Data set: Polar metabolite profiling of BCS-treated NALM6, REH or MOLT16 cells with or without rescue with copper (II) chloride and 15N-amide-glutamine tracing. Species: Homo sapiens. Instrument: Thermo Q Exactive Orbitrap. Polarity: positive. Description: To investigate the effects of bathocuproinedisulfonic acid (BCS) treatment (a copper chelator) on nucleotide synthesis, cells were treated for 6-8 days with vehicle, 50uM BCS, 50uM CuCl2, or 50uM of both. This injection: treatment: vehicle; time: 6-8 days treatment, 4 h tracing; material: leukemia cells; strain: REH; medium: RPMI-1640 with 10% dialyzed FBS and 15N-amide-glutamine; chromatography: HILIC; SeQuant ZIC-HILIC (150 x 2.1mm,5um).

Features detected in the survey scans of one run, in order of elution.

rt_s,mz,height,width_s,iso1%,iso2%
376,184.061,8.9e4,29,-,-
378,160.061,7.7e5,36,-,-
378,109.063,6.8e5,20,-,-
378,158.068,6.2e5,22,-,-
378,131.082,5.8e5,58,-,-
378,270.090,4.9e5,42,-,-
378,450.932,3.6e5,23,-,-
378,104.071,3.2e5,107,-,-
378,836.908,3.0e5,17,-,-
378,254.095,2.9e5,29,-,-
378,90.547,2.4e5,7,-,-
378,196.043,2.3e5,35,-,-
378,113.107,1.9e5,10,-,-
378,140.118,1.9e5,29,-,-
378,157.072,1.4e5,29,-,-
378,294.081,1.2e5,28,-,-
378,436.931,1.2e5,45,-,-
378,182.104,1.1e5,39,-,-
378,139.123,1.0e5,15,-,-
378,125.107,9.7e4,17,-,-
378,127.098,8.7e4,15,-,-
378,123.092,8.7e4,25,-,-
378,146.093,8.5e4,29,-,-
378,142.123,7.4e4,15,-,-
378,165.066,6.7e4,13,-,-
379,124.082,6.6e5,20,-,-
379,82.053,2.2e5,31,-,-
379,137.045,2.0e5,23,-,-
379,107.066,1.0e5,13,-,-
379,124.072,9.3e4,10,-,-
379,329.004,9.0e4,93,-,-
379,163.050,7.4e4,35,-,-
379,151.087,7.2e4,19,-,-
379,242.175,7.1e4,15,-,-
381,335.014,1.7e5,61,-,-
381,283.091,8.4e4,16,-,-
382,319.064,4.7e5,45,19,-
382,72.044,2.1e5,55,-,-
384,135.081,2.1e5,74,-,-
384,170.118,8.4e4,79,-,-
385,138.076,2.6e5,34,-,-
385,134.118,9.5e4,31,-,-
387,331.112,7.2e4,26,-,-
388,199.072,9.2e4,47,-,-
388,312.114,8.7e4,9,-,-
389,256.056,2.1e5,28,-,-
389,317.096,1.9e5,20,-,-
389,691.991,8.8e4,44,-,-
389,310.110,7.1e4,34,-,-
389,228.232,6.8e4,26,-,-
391,233.076,7.5e5,26,-,-
391,217.045,6.3e5,6,-,-
391,428.083,4.7e5,23,-,-
391,217.082,4.3e5,36,-,-
391,203.067,4.2e5,6,-,-
391,221.113,4.2e5,7,-,-
391,450.933,4.1e5,6,-,-
391,410.072,3.9e5,23,-,-
391,189.087,3.7e5,23,-,-
391,234.072,3.6e5,10,-,-
391,161.092,2.9e5,6,-,-
391,166.071,1.8e5,32,-,-
391,818.928,1.6e5,19,-,-
391,185.056,1.5e5,33,-,-
391,215.103,1.5e5,13,-,-
391,247.092,1.4e5,23,-,-
391,293.097,1.3e5,7,-,-
391,517.041,8.2e4,38,-,-
391,169.061,8.2e4,35,-,-
391,172.116,7.4e4,40,-,-
391,169.145,6.8e4,22,-,-
392,232.081,5.1e5,42,-,-
392,214.071,3.3e5,37,-,-
392,262.091,2.3e5,63,-,-
392,135.055,8.0e4,48,-,-
392,181.991,7.5e4,19,-,-
392,164.067,7.4e4,59,-,-
392,97.040,6.8e4,46,-,-
394,139.074,6.7e5,10,-,-
394,85.040,5.6e5,12,-,-
394,111.067,2.8e5,12,-,-
394,212.056,2.6e5,26,-,-
394,97.064,2.2e5,12,-,-
394,112.051,2.1e5,12,-,-
394,72.068,1.9e5,12,-,-
394,99.068,1.7e5,13,-,-
394,121.064,1.2e5,16,-,-
394,102.091,1.1e5,140,-,-
394,96.068,8.5e4,24,-,-
395,178.109,5.0e5,73,-,-
395,196.120,3.8e5,26,-,-
395,202.109,3.4e5,26,-,-
395,149.095,1.6e5,18,-,-
395,209.077,7.7e4,46,-,-
395,176.106,7.6e4,16,-,-
397,153.077,6.4e5,15,-,-
397,149.082,5.9e5,18,-,-
397,114.066,2.9e5,77,-,-
397,166.109,2.7e5,18,-,-
397,98.048,1.9e5,10,-,-
397,195.135,1.2e5,25,-,-
397,154.990,1.2e5,81,-,-
398,152.057,2.4e5,18,-,-
398,197.056,1.9e5,48,-,-
398,218.066,1.3e5,29,-,-
400,155.048,3.3e5,19,-,-
400,341.046,8.7e4,30,-,-
400,194.045,7.1e4,38,-,-
401,100.112,5.9e5,46,-,-
401,102.128,1.0e5,25,-,-
403,146.045,3.7e5,18,-,-
403,128.144,1.5e5,41,-,-
403,846.863,7.5e4,10,-,-
404,90.547,1.6e5,12,-,-
404,380.090,1.3e5,24,-,-
404,180.051,7.7e4,15,-,-
404,561.073,7.0e4,26,-,-
406,345.085,9.2e4,40,-,-
406,385.069,7.6e4,28,-,-
406,513.086,7.1e4,30,-,-
407,207.061,6.9e4,34,-,-
407,293.097,6.9e4,15,-,-
407,188.056,6.8e4,21,-,-
409,76.039,1.2e5,15,-,-
409,156.113,7.2e4,12,-,-
410,125.093,8.1e4,16,-,-
412,460.042,1.5e5,21,-,-
412,134.081,1.4e5,19,-,-
412,203.139,9.0e4,22,-,-
412,253.081,8.1e4,30,-,-
412,410.100,7.9e4,15,-,-
413,178.123,1.8e5,21,-,-
413,96.056,7.5e4,10,-,-
415,232.042,1.2e5,18,-,-
415,630.046,1.2e5,21,-,-
415,722.507,7.4e4,36,-,-
416,836.908,6.0e5,18,30,24
416,278.086,1.4e5,24,-,-
416,852.883,1.3e5,21,43,-
416,300.068,1.1e5,13,-,-
416,234.077,9.5e4,46,-,-
416,496.939,8.8e4,24,-,-
416,491.925,7.4e4,47,-,-
417,128.118,4.7e5,4,-,-
417,440.942,2.8e5,24,18,-
419,132.095,1.9e5,21,-,-
419,140.002,1.1e5,31,-,-
420,177.088,1.9e5,22,-,-
420,90.091,1.7e5,15,-,-
420,804.939,1.1e5,19,43,-
420,397.144,6.6e4,13,-,-
422,461.358,2.3e5,73,-,-
425,128.118,3.7e5,5,-,-
425,153.114,2.7e5,6,-,-
425,122.072,1.5e5,9,-,-
425,103.039,1.5e5,25,-,-
425,224.039,1.1e5,24,-,-
426,155.974,1.6e5,24,-,-
426,222.055,9.8e4,28,-,-
426,408.970,9.6e4,18,-,-
428,124.024,9.7e4,28,-,-
428,85.028,6.7e4,25,-,-
429,197.001,7.6e5,22,-,-
429,181.029,3.8e5,28,-,-
429,183.062,1.2e5,25,-,-
429,161.165,9.0e4,18,-,-
431,77.091,5.4e5,22,-,-
431,72.081,3.0e5,22,-,-
431,116.066,2.8e5,9,-,-
431,84.044,2.7e5,99,-,-
431,116.076,2.6e5,6,-,-
431,116.067,2.5e5,9,-,-
431,173.201,2.4e5,37,-,-
431,206.078,2.3e5,28,-,-
431,116.065,1.3e5,13,-,-
431,302.242,1.1e5,36,-,-
431,238.027,9.3e4,21,-,-
431,295.052,9.0e4,13,-,-
431,123.097,8.4e4,21,-,-
431,189.196,7.6e4,25,-,-
432,436.141,1.4e5,13,-,-
432,256.081,8.6e4,15,-,-
434,261.143,1.0e5,13,-,-
434,806.937,9.3e4,9,-,-
435,117.068,4.9e5,15,-,-
435,256.092,1.3e5,15,-,-
435,186.040,8.9e4,13,-,-
435,344.107,6.9e4,24,-,-
435,209.104,6.8e4,16,-,-
437,273.071,3.5e5,16,-,-
437,387.102,2.5e5,16,-,-
437,227.066,1.7e5,19,-,-
437,109.040,1.4e5,15,-,-
437,243.110,1.3e5,15,-,-
437,421.144,1.3e5,12,-,-
437,157.097,1.3e5,34,-,-
437,143.045,1.3e5,19,-,-
437,358.123,1.1e5,13,-,-
437,88.112,9.0e4,12,-,-
437,188.092,7.7e4,13,-,-
